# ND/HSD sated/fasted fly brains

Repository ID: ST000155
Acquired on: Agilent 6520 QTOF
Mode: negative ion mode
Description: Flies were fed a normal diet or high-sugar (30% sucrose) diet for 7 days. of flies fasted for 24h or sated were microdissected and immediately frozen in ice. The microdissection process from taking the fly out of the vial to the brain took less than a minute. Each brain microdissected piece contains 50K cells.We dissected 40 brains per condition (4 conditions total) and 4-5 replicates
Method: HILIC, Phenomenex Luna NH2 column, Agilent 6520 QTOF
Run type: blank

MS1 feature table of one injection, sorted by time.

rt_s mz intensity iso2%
730 217.000 5.6e2 -
733 171.136 9.2e2 -
734 283.263 1.1e3 -
734 233.043 7.1e2 -
734 220.889 6.6e2 -
735 325.021 6.3e2 -
735 285.043 5.8e2 -
738 158.947 7.1e2 -
738 216.923 6.2e2 -
739 354.856 5.5e2 -
740 336.896 8.9e2 -
740 192.953 6.3e2 -
740 199.168 5.7e2 -
741 198.965 8.7e2 -
742 129.092 5.5e2 -
743 352.859 8.3e2 -
743 230.919 7.2e2 -
744 254.904 8.9e2 -
744 270.929 8.1e2 -
744 270.880 7.2e2 -
745 171.139 1.3e3 -
745 235.180 6.0e2 -
746 233.043 9.0e2 -
746 227.200 8.2e2 -
747 208.070 8.3e2 -
749 294.892 6.3e2 -
749 246.899 5.7e2 -
750 235.183 7.2e2 -
752 283.264 1.0e3 -
752 276.940 5.6e2 -
752 370.863 5.2e2 -
753 186.973 7.0e2 -
753 220.887 6.9e2 -
755 120.037 8.8e2 -
755 150.936 7.1e2 -
756 270.881 1.1e3 -
756 193.054 6.4e2 -
756 174.058 6.4e2 -
758 254.904 8.1e2 -
759 214.922 7.3e2 -
760 143.106 1.1e3 -
760 352.860 8.3e2 -
760 325.018 5.4e2 -
762 1000.919 1.2e3 -
762 198.962 9.9e2 -
762 152.935 8.6e2 -
762 807.990 6.6e2 -
763 247.045 1.0e3 -
763 214.918 8.6e2 -
764 156.986 9.7e2 -
765 140.938 9.0e2 -
766 253.018 7.7e2 -
768 212.909 6.8e2 -
768 135.970 5.4e2 -
769 288.908 1.2e3 -
769 270.933 9.0e2 -
770 156.989 1.2e3 -
770 158.952 6.2e2 -
771 176.044 1.3e3 -
771 244.905 5.5e2 -
772 227.199 5.4e2 -
773 285.044 5.5e2 -
774 217.003 8.1e2 -
775 214.923 8.7e2 -
776 140.936 7.4e2 -
776 137.936 6.8e2 -
779 212.913 7.0e2 -
779 196.916 5.2e2 -
780 192.955 6.7e2 -
782 220.887 8.0e2 -
783 254.901 9.0e2 -
783 150.940 8.3e2 -
783 270.928 7.0e2 -
784 233.043 7.3e2 -
786 192.953 8.6e2 -
787 354.851 5.9e2 -
788 173.076 5.2e2 -
790 216.918 5.2e2 -
792 186.972 5.6e2 -
793 984.010 5.2e2 -
794 270.933 7.6e2 -
794 208.071 5.9e2 -
794 174.057 5.6e2 -
795 165.019 5.5e2 -
797 214.918 1.0e3 -
799 354.856 6.0e2 -
800 283.262 1.3e3 -
801 247.042 8.9e2 -
802 287.909 5.8e2 -
803 94.983 7.0e2 -
803 208.068 6.2e2 -
804 150.942 6.1e2 -
805 285.097 7.3e2 -
806 140.936 6.3e2 -
806 198.961 5.2e2 -
807 247.045 1.0e3 -
807 330.901 7.0e2 -
808 196.902 8.2e2 -
809 150.937 6.9e2 -
809 199.170 6.7e2 -
